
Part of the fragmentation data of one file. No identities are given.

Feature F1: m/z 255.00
mass=77.0000, height=100
mass=205.0000, height=71
